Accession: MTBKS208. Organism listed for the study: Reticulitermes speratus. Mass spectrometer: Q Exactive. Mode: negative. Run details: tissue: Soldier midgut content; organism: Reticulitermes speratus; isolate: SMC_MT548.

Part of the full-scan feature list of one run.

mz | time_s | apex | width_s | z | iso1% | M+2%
442.8823 | 956 | 1.5e4 | 19 | - | - | -
511.7912 | 956 | 1.3e4 | 19 | - | - | -
353.8551 | 956 | 1.2e4 | 28 | - | - | -
411.8823 | 956 | 1.2e4 | 28 | - | - | -
369.8598 | 957 | 2.3e4 | 145 | - | - | -
495.8444 | 957 | 1.5e4 | 15 | - | - | -
366.8861 | 957 | 1.4e4 | 30 | - | - | -
459.3321 | 957 | 1.4e4 | 28 | - | - | -
416.8316 | 959 | 1.3e4 | 76 | - | - | -
393.8303 | 959 | 1.3e4 | 17 | - | - | -
402.9259 | 959 | 1.2e4 | 6 | - | - | -
374.8458 | 960 | 1.6e4 | 123 | - | - | -
540.8217 | 960 | 1.5e4 | 15 | - | - | -
396.8901 | 962 | 2.2e4 | 131 | - | - | -
404.8470 | 962 | 1.6e4 | 27 | - | - | -
304.9579 | 962 | 1.4e4 | 49 | - | - | -
532.9238 | 962 | 1.3e4 | 15 | - | - | -
277.1441 | 962 | 1.3e4 | 22 | - | - | -
232.9142 | 962 | 1.3e4 | 95 | - | - | -
389.8730 | 962 | 1.2e4 | 32 | - | - | -
414.9114 | 963 | 2.0e4 | 32 | - | - | -
324.9076 | 963 | 1.6e4 | 8 | - | - | -
385.8340 | 963 | 1.3e4 | 74 | - | - | -
336.8588 | 964 | 2.6e4 | 17 | - | - | -
349.8665 | 966 | 2.1e4 | 12 | - | - | -
437.8137 | 967 | 1.5e4 | 28 | - | - | -
660.7089 | 969 | 1.7e4 | 14 | - | - | -
618.7859 | 969 | 1.2e4 | 10 | - | - | -
508.8738 | 971 | 1.9e4 | 50 | - | - | -
343.1240 | 971 | 1.9e4 | 51 | - | - | -
492.8047 | 971 | 1.6e4 | 42 | - | - | -
311.8514 | 971 | 1.5e4 | 50 | - | - | -
305.9173 | 971 | 1.5e4 | 100 | - | - | -
309.9207 | 971 | 1.3e4 | 31 | - | - | -
231.0056 | 971 | 1.2e4 | 30 | - | - | -
300.9617 | 971 | 1.2e4 | 33 | - | - | -
344.8647 | 973 | 1.2e4 | 38 | - | - | -
257.9128 | 973 | 1.2e4 | 33 | - | - | -
474.8342 | 974 | 2.2e4 | 52 | - | - | -
438.9178 | 974 | 1.4e4 | 24 | - | - | -
450.8447 | 974 | 1.4e4 | 23 | - | - | -
434.8938 | 974 | 1.3e4 | 45 | - | - | -
376.8905 | 976 | 1.7e4 | 51 | - | - | -
340.9162 | 976 | 1.4e4 | 40 | - | - | -
268.9721 | 976 | 1.3e4 | 29 | - | - | -
496.1561 | 976 | 1.3e4 | 31 | - | - | -
601.7932 | 976 | 1.3e4 | 19 | - | - | -
410.8116 | 976 | 1.2e4 | 18 | - | - | -
409.8672 | 977 | 1.7e4 | 24 | - | - | -
420.8914 | 977 | 1.5e4 | 96 | - | - | -
380.8995 | 979 | 2.2e4 | 38 | - | - | -
253.9185 | 979 | 1.3e4 | 40 | - | - | -
521.2131 | 980 | 2.6e4 | 23 | - | - | -
330.9081 | 980 | 1.5e4 | 46 | - | - | -
444.9099 | 980 | 1.4e4 | 74 | - | - | -
521.8106 | 982 | 1.5e4 | 25 | - | - | -
348.8949 | 982 | 1.5e4 | 125 | - | - | -
271.2278 | 984 | 2.2e4 | 14 | - | - | -
327.9550 | 984 | 1.7e4 | 71 | - | - | -
384.8614 | 984 | 1.6e4 | 96 | - | - | -
478.8165 | 984 | 1.3e4 | 11 | - | - | -
698.9105 | 985 | 1.6e4 | 9 | - | - | -
421.8416 | 985 | 1.5e4 | 86 | - | - | -
338.9161 | 985 | 1.3e4 | 18 | - | - | -
530.8650 | 989 | 1.6e4 | 18 | - | - | -
425.8628 | 989 | 1.5e4 | 47 | - | - | -
366.8863 | 989 | 1.3e4 | 23 | - | - | -
296.8995 | 989 | 1.3e4 | 43 | - | - | -
450.3583 | 991 | 2.8e4 | 7 | - | - | -
273.8813 | 991 | 1.8e4 | 42 | - | - | -
323.9097 | 991 | 1.5e4 | 63 | - | - | -
485.8388 | 991 | 1.3e4 | 43 | - | - | -
681.2954 | 992 | 2.2e4 | 6 | - | - | -
418.8446 | 992 | 1.5e4 | 16 | - | - | -
432.8199 | 992 | 1.5e4 | 28 | - | - | -
391.8716 | 992 | 1.3e4 | 59 | - | - | -
535.8053 | 992 | 1.3e4 | 18 | - | - | -
308.9068 | 992 | 1.2e4 | 83 | - | - | -
400.8570 | 994 | 2.5e4 | 17 | - | - | -
694.4298 | 994 | 2.2e4 | 17 | - | - | -
404.8469 | 996 | 1.2e4 | 46 | - | - | -
414.9114 | 997 | 1.3e4 | 16 | - | - | -
381.8591 | 997 | 1.3e4 | 77 | - | - | -
252.9160 | 997 | 1.3e4 | 72 | - | - | -
349.9441 | 1000 | 1.3e4 | 45 | - | - | -
348.8694 | 1000 | 1.3e4 | 65 | - | - | -
346.8726 | 1000 | 1.2e4 | 18 | - | - | -
440.8399 | 1000 | 1.2e4 | 15 | - | - | -
792.8974 | 1002 | 1.6e4 | 13 | - | - | -
348.8432 | 1002 | 1.5e4 | 13 | - | - | -
547.1532 | 1002 | 1.5e4 | 38 | - | - | -
494.8228 | 1002 | 1.3e4 | 10 | - | - | -
300.9018 | 1002 | 1.3e4 | 92 | - | - | -
322.9870 | 1002 | 1.2e4 | 21 | - | - | -
550.7977 | 1004 | 2.2e4 | 36 | - | - | -
445.8315 | 1004 | 1.6e4 | 18 | - | - | -
440.7910 | 1004 | 1.3e4 | 49 | - | - | -
416.8799 | 1004 | 1.3e4 | 20 | - | - | -
469.7799 | 1005 | 1.9e4 | 18 | - | - | -
299.9601 | 1005 | 1.5e4 | 75 | - | - | -
313.2382 | 1005 | 1.3e4 | 91 | - | - | -
331.2308 | 1007 | 1.8e4 | 8 | - | - | -
268.9721 | 1007 | 1.6e4 | 34 | - | - | -
325.8533 | 1009 | 1.5e4 | 102 | - | - | -
342.8241 | 1009 | 1.2e4 | 21 | - | - | -
492.8554 | 1010 | 2.0e4 | 18 | - | - | -
698.9101 | 1010 | 1.7e4 | 15 | - | - | -
230.9857 | 1010 | 1.4e4 | 26 | - | - | -
300.0049 | 1010 | 1.4e4 | 23 | - | - | -
496.1562 | 1010 | 1.3e4 | 30 | - | - | -
229.9365 | 1010 | 1.3e4 | 10 | - | - | -
366.8862 | 1010 | 1.3e4 | 23 | - | - | -
307.9369 | 1012 | 1.7e4 | 79 | - | - | -
298.2465 | 1012 | 1.4e4 | 36 | - | - | -
374.8951 | 1012 | 1.3e4 | 24 | - | - | -
543.8348 | 1013 | 1.9e4 | 36 | - | - | -
546.8394 | 1013 | 1.7e4 | 51 | - | - | -
370.9307 | 1013 | 1.5e4 | 36 | - | - | -
451.8650 | 1013 | 1.4e4 | 23 | - | - | -
529.8030 | 1013 | 1.4e4 | 12 | - | - | -
518.8309 | 1013 | 1.3e4 | 15 | - | - | -
257.9930 | 1013 | 1.3e4 | 50 | - | - | -
540.8217 | 1015 | 1.9e4 | 56 | - | - | -
530.8656 | 1015 | 1.8e4 | 25 | - | - | -
379.1369 | 1015 | 1.7e4 | 138 | - | - | -
304.9579 | 1015 | 1.3e4 | 54 | - | - | -
424.8678 | 1017 | 2.2e4 | 26 | - | - | -
437.8137 | 1017 | 2.2e4 | 39 | - | - | -
660.7082 | 1017 | 1.8e4 | 18 | - | - | -
396.9087 | 1017 | 1.4e4 | 26 | - | - | -
410.8114 | 1017 | 1.4e4 | 11 | - | - | -
406.8464 | 1018 | 1.8e4 | 49 | - | - | -
393.8929 | 1022 | 2.2e4 | 50 | - | - | -
340.9065 | 1022 | 1.6e4 | 160 | - | - | -
309.9205 | 1022 | 1.4e4 | 44 | - | - | -
434.1641 | 1022 | 1.3e4 | 30 | - | - | -
430.8849 | 1023 | 1.7e4 | 33 | - | - | -
409.8671 | 1025 | 1.5e4 | 38 | - | - | -
495.8437 | 1025 | 1.3e4 | 36 | - | - | -
634.7596 | 1025 | 1.3e4 | 12 | - | - | -
606.3770 | 1026 | 2.1e4 | 34 | - | - | -
338.8871 | 1026 | 1.3e4 | 64 | - | - | -
489.8279 | 1029 | 1.9e4 | 84 | - | - | -
469.8648 | 1029 | 1.6e4 | 76 | - | - | -
434.8930 | 1029 | 1.6e4 | 10 | - | - | -
585.8190 | 1030 | 1.5e4 | 25 | - | - | -
305.8604 | 1032 | 1.7e4 | 65 | - | - | -
330.9081 | 1032 | 1.5e4 | 96 | - | - | -
402.9381 | 1032 | 1.4e4 | 16 | - | - | -
278.9871 | 1032 | 1.2e4 | 11 | - | - | -
518.8315 | 1033 | 1.5e4 | 13 | - | - | -
366.9046 | 1034 | 2.0e4 | 77 | - | - | -
324.9076 | 1034 | 1.4e4 | 43 | - | - | -
414.9113 | 1034 | 1.2e4 | 22 | - | - | -
529.8011 | 1036 | 1.3e4 | 17 | - | - | -
446.9050 | 1038 | 2.4e4 | 22 | - | - | -
294.9144 | 1038 | 1.7e4 | 17 | - | - | -
253.9185 | 1038 | 1.6e4 | 30 | - | - | -
566.7719 | 1038 | 1.3e4 | 35 | - | - | -
315.0499 | 1038 | 1.3e4 | 47 | - | - | -
348.8433 | 1038 | 1.3e4 | 46 | - | - | -
280.9669 | 1038 | 1.2e4 | 78 | - | - | -
492.8045 | 1040 | 1.7e4 | 55 | - | - | -
453.8572 | 1040 | 1.6e4 | 53 | - | - | -
342.8242 | 1040 | 1.6e4 | 14 | - | - | -
328.8842 | 1042 | 1.6e4 | 26 | - | - | -
261.8509 | 1042 | 1.3e4 | 53 | - | - | -
370.9310 | 1044 | 1.5e4 | 37 | - | - | -
431.8906 | 1044 | 1.2e4 | 19 | - | - | -
283.9099 | 1045 | 2.5e4 | 97 | - | - | -
220.9856 | 1045 | 1.6e4 | 105 | - | - | -
381.8597 | 1045 | 1.5e4 | 30 | - | - | -
556.8146 | 1045 | 1.4e4 | 14 | - | - | -
752.4718 | 1047 | 2.5e4 | 42 | - | - | -
432.8199 | 1047 | 1.5e4 | 17 | - | - | -
601.7934 | 1047 | 1.2e4 | 8 | - | - | -
453.8208 | 1048 | 1.7e4 | 33 | - | - | -
592.8361 | 1048 | 1.4e4 | 46 | - | - | -
391.8727 | 1048 | 1.4e4 | 29 | - | - | -
485.8387 | 1050 | 1.7e4 | 18 | - | - | -
369.9212 | 1050 | 1.4e4 | 29 | - | - | -
698.9102 | 1050 | 1.4e4 | 13 | - | - | -
472.9040 | 1050 | 1.4e4 | 31 | - | - | -
547.1533 | 1050 | 1.3e4 | 13 | - | - | -
304.9580 | 1050 | 1.3e4 | 35 | - | - | -
410.9343 | 1051 | 1.4e4 | 102 | - | - | -
378.9802 | 1051 | 1.2e4 | 24 | - | - | -
379.8659 | 1052 | 1.8e4 | 29 | - | - | -
572.7894 | 1052 | 1.4e4 | 20 | - | - | -
349.8674 | 1052 | 1.3e4 | 25 | - | - | -
364.8867 | 1054 | 1.8e4 | 54 | - | - | -
420.8917 | 1054 | 1.3e4 | 71 | - | - | -
533.8066 | 1056 | 1.7e4 | 44 | - | - | -
294.8848 | 1056 | 1.4e4 | 160 | - | - | -
475.2079 | 1056 | 1.3e4 | 16 | - | - | -
453.8569 | 1058 | 1.8e4 | 24 | - | - | -
392.8693 | 1058 | 1.7e4 | 14 | - | - | -
349.9440 | 1058 | 1.4e4 | 24 | - | - | -
445.8313 | 1060 | 2.2e4 | 61 | - | - | -
232.9439 | 1060 | 1.8e4 | 147 | - | - | -
265.8504 | 1062 | 1.5e4 | 40 | - | - | -
402.9381 | 1062 | 1.4e4 | 57 | - | - | -
292.9868 | 1062 | 1.3e4 | 43 | - | - | -
721.4488 | 1064 | 2.0e4 | 46 | - | - | -
438.9172 | 1064 | 1.7e4 | 60 | - | - | -
521.8441 | 1064 | 1.5e4 | 89 | - | - | -
469.7799 | 1065 | 1.8e4 | 70 | - | - | -
325.8619 | 1065 | 1.5e4 | 51 | - | - | -
244.9849 | 1065 | 1.4e4 | 45 | - | - | -
412.8514 | 1066 | 1.6e4 | 62 | - | - | -
414.9111 | 1068 | 1.5e4 | 66 | - | - | -
348.8431 | 1068 | 1.2e4 | 38 | - | - | -
296.9972 | 1069 | 2.4e4 | 30 | - | - | -
585.3400 | 1069 | 2.4e4 | 9 | - | - | -
446.9044 | 1069 | 2.2e4 | 5 | - | - | -
377.8668 | 1069 | 1.8e4 | 44 | - | - | -
357.0606 | 1069 | 1.4e4 | 94 | - | - | -
444.9097 | 1069 | 1.4e4 | 33 | - | - | -
296.8994 | 1069 | 1.4e4 | 113 | - | - | -
431.8910 | 1069 | 1.3e4 | 20 | - | - | -
523.8491 | 1071 | 2.3e4 | 17 | - | - | -
408.8936 | 1071 | 1.3e4 | 36 | - | - | -
310.8798 | 1073 | 1.9e4 | 91 | - | - | -
309.9206 | 1073 | 1.5e4 | 42 | - | - | -
271.9704 | 1073 | 1.4e4 | 89 | - | - | -
343.0445 | 1074 | 1.5e4 | 64 | - | - | -
475.8094 | 1074 | 1.4e4 | 91 | - | - | -
698.9104 | 1076 | 1.6e4 | 50 | - | - | -
294.9144 | 1076 | 1.3e4 | 43 | - | - | -
257.9590 | 1078 | 2.6e4 | 34 | - | - | -
315.0499 | 1078 | 1.3e4 | 33 | - | - | -
410.8117 | 1078 | 1.2e4 | 29 | - | - | -
462.8270 | 1080 | 1.3e4 | 20 | - | - | -
283.9290 | 1084 | 1.5e4 | 38 | - | - | -
309.9566 | 1084 | 1.2e4 | 13 | - | - | -
601.7926 | 1084 | 1.2e4 | 11 | - | - | -
568.3609 | 1085 | 2.3e4 | 12 | - | - | -
495.8437 | 1085 | 1.4e4 | 15 | - | - | -
480.9892 | 1086 | 1.6e4 | 140 | - | - | -
640.7762 | 1086 | 1.4e4 | 13 | - | - | -
393.8299 | 1088 | 1.3e4 | 67 | - | - | -
280.9673 | 1089 | 1.4e4 | 15 | - | - | -
453.8207 | 1091 | 1.9e4 | 76 | - | - | -
382.9398 | 1091 | 1.3e4 | 29 | - | - | -
660.7081 | 1095 | 1.7e4 | 14 | - | - | -
539.8225 | 1096 | 1.4e4 | 54 | - | - | -
700.3800 | 1098 | 2.0e4 | 40 | - | - | -
234.9121 | 1098 | 1.4e4 | 78 | - | - | -
434.1644 | 1098 | 1.3e4 | 14 | - | - | -
634.3994 | 1098 | 1.3e4 | 20 | - | - | -
438.3582 | 1103 | 2.6e4 | 10 | - | - | -
437.8465 | 1103 | 2.0e4 | 144 | - | - | -
511.8182 | 1103 | 1.5e4 | 16 | - | - | -
453.8568 | 1103 | 1.3e4 | 11 | - | - | -
257.9128 | 1105 | 1.5e4 | 65 | - | - | -
376.8905 | 1106 | 1.3e4 | 62 | - | - | -
323.9097 | 1108 | 1.4e4 | 44 | - | - | -
300.9018 | 1108 | 1.3e4 | 34 | - | - | -
308.9067 | 1108 | 1.3e4 | 24 | - | - | -
379.8657 | 1109 | 1.6e4 | 67 | - | - | -
292.9579 | 1109 | 1.5e4 | 92 | - | - | -
457.1190 | 1109 | 1.2e4 | 10 | - | - | -
241.9459 | 1111 | 3.3e4 | 9 | - | - | -
261.8507 | 1111 | 3.2e4 | 8 | - | - | -
237.9296 | 1111 | 3.0e4 | 13 | - | - | -
342.8245 | 1111 | 2.9e4 | 11 | - | - | -
338.8583 | 1111 | 2.8e4 | 18 | - | - | -
660.7093 | 1111 | 2.8e4 | 16 | - | - | -
434.8922 | 1111 | 2.3e4 | 32 | - | - | -
349.8672 | 1111 | 2.3e4 | 30 | - | - | -
317.8799 | 1111 | 2.2e4 | 65 | - | - | -
327.9549 | 1111 | 2.2e4 | 21 | - | - | -
418.8451 | 1111 | 2.0e4 | 29 | - | - | -
439.8142 | 1111 | 1.9e4 | 43 | - | - | -
374.8457 | 1111 | 1.8e4 | 24 | - | - | -
251.9819 | 1111 | 1.8e4 | 15 | - | - | -
566.7720 | 1111 | 1.8e4 | 19 | - | - | -
337.8619 | 1111 | 1.7e4 | 35 | - | - | -
432.8194 | 1111 | 1.7e4 | 35 | - | - | -
229.9364 | 1111 | 1.4e4 | 8 | - | - | -
520.7754 | 1111 | 1.3e4 | 19 | - | - | -
240.9022 | 1111 | 1.3e4 | 36 | - | - | -
221.8418 | 1111 | 1.3e4 | 36 | - | - | -
361.8890 | 1113 | 2.8e4 | 16 | - | - | -
421.8413 | 1113 | 2.0e4 | 49 | - | - | -
396.9086 | 1113 | 1.3e4 | 21 | - | - | -
442.8820 | 1117 | 1.8e4 | 57 | - | - | -
380.8993 | 1117 | 1.6e4 | 49 | - | - | -
585.8187 | 1119 | 1.8e4 | 25 | - | - | -
416.8315 | 1119 | 1.3e4 | 15 | - | - | -
313.9679 | 1120 | 1.8e4 | 34 | - | - | -
489.8280 | 1120 | 1.8e4 | 86 | - | - | -
592.8352 | 1120 | 1.4e4 | 38 | - | - | -
424.8674 | 1122 | 1.6e4 | 18 | - | - | -
573.7888 | 1122 | 1.5e4 | 18 | - | - | -
259.9336 | 1122 | 1.3e4 | 18 | - | - | -
703.2615 | 1124 | 2.3e4 | 30 | - | - | -
533.8063 | 1124 | 2.0e4 | 42 | - | - | -
511.4102 | 1124 | 1.3e4 | 19 | - | - | -
444.9099 | 1126 | 1.3e4 | 31 | - | - | -
322.9871 | 1126 | 1.3e4 | 36 | - | - | -
384.0540 | 1127 | 1.5e4 | 63 | - | - | -
357.0607 | 1127 | 1.3e4 | 75 | - | - | -
404.8468 | 1129 | 2.4e4 | 11 | - | - | -
426.8371 | 1129 | 1.8e4 | 43 | - | - | -
382.8850 | 1129 | 1.6e4 | 14 | - | - | -
237.8971 | 1129 | 1.2e4 | 72 | - | - | -
572.7896 | 1129 | 1.2e4 | 18 | - | - | -
346.9239 | 1130 | 1.8e4 | 30 | - | - | -
348.9278 | 1130 | 1.6e4 | 42 | - | - | -
346.8725 | 1130 | 1.2e4 | 26 | - | - | -
333.8945 | 1132 | 1.9e4 | 32 | - | - | -
392.8690 | 1132 | 1.9e4 | 12 | - | - | -
437.8140 | 1132 | 1.6e4 | 39 | - | - | -
608.8095 | 1132 | 1.5e4 | 27 | - | - | -
304.9580 | 1132 | 1.4e4 | 56 | - | - | -
414.9114 | 1132 | 1.3e4 | 16 | - | - | -
660.7080 | 1133 | 1.5e4 | 22 | - | - | -
485.8386 | 1133 | 1.5e4 | 14 | - | - | -
488.8778 | 1135 | 1.6e4 | 74 | - | - | -
698.9096 | 1136 | 1.4e4 | 17 | - | - | -
330.9080 | 1136 | 1.2e4 | 25 | - | - | -
410.9342 | 1138 | 1.9e4 | 14 | - | - | -
308.9066 | 1138 | 1.2e4 | 21 | - | - | -
295.0430 | 1140 | 1.6e4 | 25 | - | - | -
366.8862 | 1140 | 1.4e4 | 24 | - | - | -
592.8358 | 1140 | 1.3e4 | 11 | - | - | -
418.8603 | 1140 | 1.3e4 | 16 | - | - | -
412.8516 | 1141 | 1.6e4 | 75 | - | - | -
252.9159 | 1141 | 1.2e4 | 32 | - | - | -
404.9176 | 1143 | 1.7e4 | 55 | - | - | -
459.3323 | 1143 | 1.3e4 | 33 | - | - | -
233.9925 | 1143 | 1.3e4 | 35 | - | - | -
402.9382 | 1143 | 1.2e4 | 16 | - | - | -
430.8852 | 1144 | 1.6e4 | 31 | - | - | -
296.9471 | 1144 | 1.4e4 | 51 | - | - | -
341.8798 | 1146 | 1.6e4 | 93 | - | - | -
404.8474 | 1146 | 1.6e4 | 26 | - | - | -
520.7762 | 1146 | 1.5e4 | 13 | - | - | -
408.1604 | 1146 | 1.2e4 | 8 | - | - | -
547.1535 | 1148 | 2.0e4 | 46 | - | - | -
451.8665 | 1149 | 1.4e4 | 21 | - | - | -
521.8442 | 1151 | 1.8e4 | 29 | - | - | -
364.8868 | 1151 | 1.8e4 | 19 | - | - | -
453.8209 | 1151 | 1.5e4 | 7 | - | - | -
342.8243 | 1151 | 1.2e4 | 35 | - | - | -
445.8312 | 1152 | 1.9e4 | 79 | - | - | -
572.7896 | 1152 | 1.5e4 | 24 | - | - | -
421.8415 | 1152 | 1.4e4 | 24 | - | - | -
353.8551 | 1154 | 1.5e4 | 16 | - | - | -
370.9310 | 1154 | 1.5e4 | 50 | - | - | -
358.8194 | 1154 | 1.3e4 | 18 | - | - | -
322.9134 | 1154 | 1.2e4 | 29 | - | - | -
382.8845 | 1154 | 1.2e4 | 18 | - | - | -
431.9961 | 1154 | 1.2e4 | 23 | - | - | -
379.8658 | 1156 | 1.8e4 | 59 | - | - | -
564.3298 | 1156 | 1.3e4 | 15 | - | - | -
325.8620 | 1156 | 1.3e4 | 82 | - | - | -
324.9078 | 1156 | 1.2e4 | 99 | - | - | -
539.8230 | 1157 | 1.9e4 | 47 | - | - | -
414.9116 | 1157 | 1.5e4 | 79 | - | - | -
469.8649 | 1157 | 1.5e4 | 56 | - | - | -
271.9703 | 1157 | 1.3e4 | 43 | - | - | -
533.8062 | 1157 | 1.3e4 | 11 | - | - | -
368.8885 | 1157 | 1.3e4 | 16 | - | - | -
294.8849 | 1157 | 1.2e4 | 74 | - | - | -
300.0047 | 1157 | 1.2e4 | 8 | - | - | -
440.7912 | 1159 | 1.8e4 | 85 | - | - | -
330.9082 | 1159 | 1.3e4 | 29 | - | - | -
429.8761 | 1159 | 1.2e4 | 23 | - | - | -
374.8456 | 1161 | 1.5e4 | 84 | - | - | -
349.9440 | 1161 | 1.4e4 | 62 | - | - | -
537.8196 | 1161 | 1.3e4 | 11 | - | - | -
469.7800 | 1162 | 1.5e4 | 12 | - | - | -
424.8671 | 1162 | 1.4e4 | 46 | - | - | -
521.8094 | 1164 | 1.4e4 | 50 | - | - | -
416.8806 | 1165 | 1.6e4 | 78 | - | - | -
383.1604 | 1165 | 1.4e4 | 9 | - | - | -
442.8330 | 1167 | 1.6e4 | 30 | - | - | -
418.8608 | 1167 | 1.3e4 | 17 | - | - | -
299.2588 | 1168 | 1.6e4 | 10 | - | - | -
434.8714 | 1168 | 1.5e4 | 74 | - | - | -
588.3300 | 1168 | 1.4e4 | 8 | - | - | -
393.8302 | 1170 | 1.5e4 | 36 | - | - | -
344.8647 | 1170 | 1.3e4 | 28 | - | - | -
307.8899 | 1172 | 2.0e4 | 84 | - | - | -
480.9891 | 1172 | 1.8e4 | 158 | - | - | -
494.8241 | 1172 | 1.6e4 | 63 | - | - | -
300.9615 | 1172 | 1.6e4 | 53 | - | - | -
364.8866 | 1172 | 1.3e4 | 11 | - | - | -
444.9099 | 1173 | 1.8e4 | 35 | - | - | -
485.8382 | 1173 | 1.4e4 | 36 | - | - | -
475.8102 | 1173 | 1.3e4 | 92 | - | - | -
384.0541 | 1175 | 1.9e4 | 23 | - | - | -
457.1186 | 1175 | 1.6e4 | 83 | - | - | -
384.8835 | 1177 | 1.8e4 | 43 | - | - | -
348.9132 | 1177 | 1.7e4 | 61 | - | - | -
304.9579 | 1177 | 1.5e4 | 10 | - | - | -
301.9338 | 1179 | 1.6e4 | 29 | - | - | -
566.7718 | 1179 | 1.5e4 | 9 | - | - | -
